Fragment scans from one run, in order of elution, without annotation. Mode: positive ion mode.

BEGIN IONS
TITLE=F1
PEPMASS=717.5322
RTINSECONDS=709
108.9479 6
129.9071 6
130.1596 62
131.1176 6
131.1620 10
139.0743 5
162.0534 5
175.1315 6
187.8642 5
226.9437 6
281.9118 6
285.2763 7
363.1945 6
369.1440 5
385.1453 5
385.9259 6
418.2505 5
421.1677 5
447.2998 6
454.4589 5
474.3138 26
475.3147 12
485.9307 7
501.3181 5
530.3746 56
530.4937 6
531.3804 20
532.4698 6
533.3815 6
546.4861 5
586.4380 100
586.5615 6
587.4402 29
588.4380 7
715.5129 5
715.9916 5
END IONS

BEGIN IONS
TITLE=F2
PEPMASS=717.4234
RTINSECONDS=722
136.0801 12
162.0459 12
174.9530 11
175.0364 15
181.0789 14
194.1579 9
201.1728 15
203.1273 9
218.9075 12
228.8204 17
230.0007 14
240.2545 11
309.1093 13
345.3065 11
368.9979 11
371.2429 11
376.1117 11
426.9674 11
433.2836 14
441.2190 15
442.2244 11
482.9803 11
496.2909 10
497.2754 100
497.3651 10
498.1571 16
498.2813 74
499.2821 10
521.1559 11
561.3532 10
577.4909 11
580.1261 10
586.4348 12
589.0613 12
676.9764 10
717.4298 19
END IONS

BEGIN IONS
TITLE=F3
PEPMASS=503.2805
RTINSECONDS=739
107.0592 16
158.0557 12
158.9670 12
162.0508 26
165.1641 11
175.0322 15
176.0316 20
176.0637 25
177.0750 14
177.1068 13
179.1391 13
233.1191 12
241.1639 12
243.9720 13
254.2471 12
261.1174 18
271.2720 12
301.2086 14
321.1453 18
321.7405 16
353.2340 14
371.1661 31
399.2354 23
414.2913 15
431.2287 12
442.3380 16
446.4154 12
457.2765 26
485.3196 12
500.3670 15
501.1823 13
501.3189 13
501.3552 15
501.4460 25
501.4805 12
503.2796 100
END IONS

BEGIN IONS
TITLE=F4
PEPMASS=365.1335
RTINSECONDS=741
90.9772 91
93.8657 72
105.0385 86
130.9933 47
143.8492 83
152.1630 100
158.9662 78
162.0527 95
183.1814 52
183.2164 67
184.1620 97
184.8912 50
194.0850 55
205.2212 39
221.1150 98
268.1599 58
286.1882 77
299.1618 78
324.3156 45
END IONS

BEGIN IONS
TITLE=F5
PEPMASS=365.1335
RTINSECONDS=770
59.0414 22
90.9755 100
120.0896 26
161.0214 39
162.0422 67
163.0128 26
163.9991 20
173.0748 25
183.1878 35
184.8829 32
198.1422 46
226.9469 26
240.2701 29
241.9524 23
275.1170 38
281.0542 27
284.3029 27
291.3515 31
303.9584 32
305.1588 35
308.1317 19
317.2430 42
319.3283 20
322.3050 39
324.3264 21
331.0213 34
349.3191 32
END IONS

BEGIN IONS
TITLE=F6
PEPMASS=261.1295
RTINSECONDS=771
88.0703 14
104.0464 8
107.9658 10
108.0650 5
110.0934 13
121.0340 10
136.0609 10
136.8993 10
146.0591 34
146.1568 5
147.0739 12
167.0673 12
175.0617 100
176.0637 9
184.0939 14
188.0945 11
204.0978 11
205.1016 10
212.1070 11
218.0778 9
246.1496 10
END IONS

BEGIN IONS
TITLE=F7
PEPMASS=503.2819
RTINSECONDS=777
173.0205 14
176.0697 11
181.0877 13
184.8928 11
185.9865 10
215.0024 8
244.0418 9
247.2041 13
252.8779 10
267.1183 9
301.2069 9
316.3665 9
321.2079 9
343.7029 9
352.3251 12
357.1851 20
365.1337 9
375.1886 10
378.8943 9
399.2361 9
400.2308 13
401.2398 8
417.1067 10
425.0244 9
437.2088 9
457.2811 21
458.2814 11
460.2926 8
489.0874 9
500.3490 9
500.4113 9
500.4424 9
500.4735 12
501.3645 28
501.4167 8
503.2811 100
END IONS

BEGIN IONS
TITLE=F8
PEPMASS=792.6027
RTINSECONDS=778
67.0185 5
120.0155 5
130.0982 8
130.1590 100
131.1615 9
132.1013 6
155.0291 5
157.1099 6
175.1286 5
185.1165 6
233.1682 6
266.1825 5
302.1692 5
308.0060 5
311.2907 5
371.1588 6
429.9756 5
459.3147 7
518.9602 5
538.5948 5
551.3333 12
552.3317 6
553.3190 5
586.9262 6
587.5477 6
589.3319 5
591.4089 5
607.3133 5
607.3892 27
608.3878 12
641.4980 5
663.4501 29
663.9694 5
664.4596 12
665.4557 10
679.4567 7
END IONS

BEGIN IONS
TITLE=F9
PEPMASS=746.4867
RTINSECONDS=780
80.9485 9
84.0435 9
86.0800 9
86.0942 16
87.0418 7
125.1273 8
200.9467 6
204.1294 8
215.1699 10
323.0536 7
371.7245 8
385.1743 7
407.3444 6
413.2515 7
439.1994 12
440.1993 8
495.2595 29
495.3358 8
496.2623 14
503.3156 9
514.7795 7
551.3261 47
552.3242 31
553.3384 10
607.3892 100
608.1245 8
608.3927 40
609.3846 12
653.8785 9
654.4480 9
655.0381 10
663.4489 57
664.0591 8
664.4542 22
685.2493 7
685.4373 13
END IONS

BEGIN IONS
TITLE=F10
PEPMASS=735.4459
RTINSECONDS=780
125.0784 9
132.0997 10
139.1158 8
157.0997 15
157.1271 11
159.1144 11
176.0657 11
181.9458 10
186.1180 12
200.9523 10
216.9172 12
226.9495 26
270.9705 9
286.1718 11
306.8163 9
312.0546 10
332.9687 9
355.1528 11
381.0110 14
387.1314 9
404.7366 17
409.7512 13
413.8458 9
421.2224 11
432.8892 10
474.8090 10
507.2614 10
551.3256 12
552.3140 10
559.4737 9
565.2769 13
607.3788 18
663.4476 20
664.4405 14
733.5488 12
735.4401 100
END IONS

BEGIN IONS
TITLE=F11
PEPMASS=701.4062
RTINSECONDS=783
106.9523 11
125.1300 9
177.1201 11
192.9491 7
226.9523 15
233.1769 9
256.9200 8
261.1721 13
291.2220 16
362.9280 8
429.2950 8
468.9413 9
477.2822 10
497.2872 7
526.8298 9
551.3287 9
576.3872 8
607.3778 8
607.4200 7
608.3907 11
620.4085 13
631.5163 10
641.4548 7
646.4186 10
669.9442 8
675.4301 11
676.9291 9
682.9630 9
685.4387 8
686.4332 9
698.4404 15
698.4850 11
698.8896 10
698.9738 11
699.5101 8
701.4039 100
END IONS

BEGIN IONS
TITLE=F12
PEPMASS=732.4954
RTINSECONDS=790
59.9184 4
139.0882 5
176.9935 5
184.0792 4
184.8895 4
194.9972 4
200.9532 4
203.1289 4
226.9498 8
320.8613 4
321.1320 4
337.9327 5
430.9245 4
468.2754 5
495.2699 9
522.9188 4
524.8253 4
525.8778 4
551.3341 4
572.0156 4
589.5270 6
590.5150 4
607.3835 5
644.2687 4
663.4486 5
677.8464 4
685.1326 5
686.4337 15
687.0696 4
687.4434 100
688.4427 49
688.5574 5
689.4437 17
689.5939 5
705.4442 6
729.4989 5
END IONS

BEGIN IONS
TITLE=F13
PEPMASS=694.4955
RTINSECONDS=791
91.0813 9
152.9746 10
163.0539 10
216.9253 20
226.9539 35
227.9551 20
269.9915 9
317.3076 9
331.2104 8
336.9213 9
338.9979 9
352.8949 15
362.1917 13
404.9794 15
439.2063 15
488.8629 11
495.2655 57
496.2685 26
497.2663 10
549.1862 14
550.4579 9
550.7145 10
551.3282 100
551.4961 20
552.3389 12
553.3403 20
607.3914 66
608.3945 31
608.5062 9
609.3979 20
609.4678 9
623.0485 9
663.4544 84
663.5497 9
664.4589 51
665.4510 16
END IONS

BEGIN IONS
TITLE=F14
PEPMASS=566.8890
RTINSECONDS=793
90.9784 15
130.1567 8
140.0680 6
158.9645 57
159.0103 8
159.9670 5
161.1381 5
162.0478 6
162.9956 7
200.9426 6
226.9514 100
227.9608 8
267.2679 6
268.2698 5
273.8994 5
275.9066 5
283.2591 6
292.1166 5
294.9366 6
298.3468 5
309.3239 5
311.9306 7
312.3310 5
318.1760 6
333.1635 7
362.9252 8
363.9296 7
371.1641 6
448.3356 5
480.1774 5
481.2540 5
517.3170 7
519.1633 7
561.6666 6
564.3641 5
565.3758 7
END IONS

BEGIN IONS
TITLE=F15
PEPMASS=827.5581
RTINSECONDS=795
125.0744 15
135.0063 12
148.0854 23
160.0793 16
164.0932 14
164.1365 11
165.1129 100
166.0952 12
166.1137 23
167.0905 18
216.9432 13
219.1783 12
226.9525 13
240.9020 12
245.1788 14
270.0036 13
276.9400 17
296.0460 13
332.9191 13
360.8411 12
363.8646 15
419.8785 11
420.8783 13
444.1804 12
473.4168 12
488.8656 17
501.8823 12
554.7693 13
567.7109 13
624.8390 12
657.7498 13
658.4434 13
685.4231 30
691.4531 12
752.3726 13
762.5353 13
END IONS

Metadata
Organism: Achromobacter xylosoxidans
Acquired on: maXis
Preparation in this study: Isolates grown on Todd Hewitt agar plates, extracted and analyzed by LC-MS on a maXis qTOF.
Sample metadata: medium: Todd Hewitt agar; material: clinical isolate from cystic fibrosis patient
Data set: CF Strains Todd Hewitt Agar
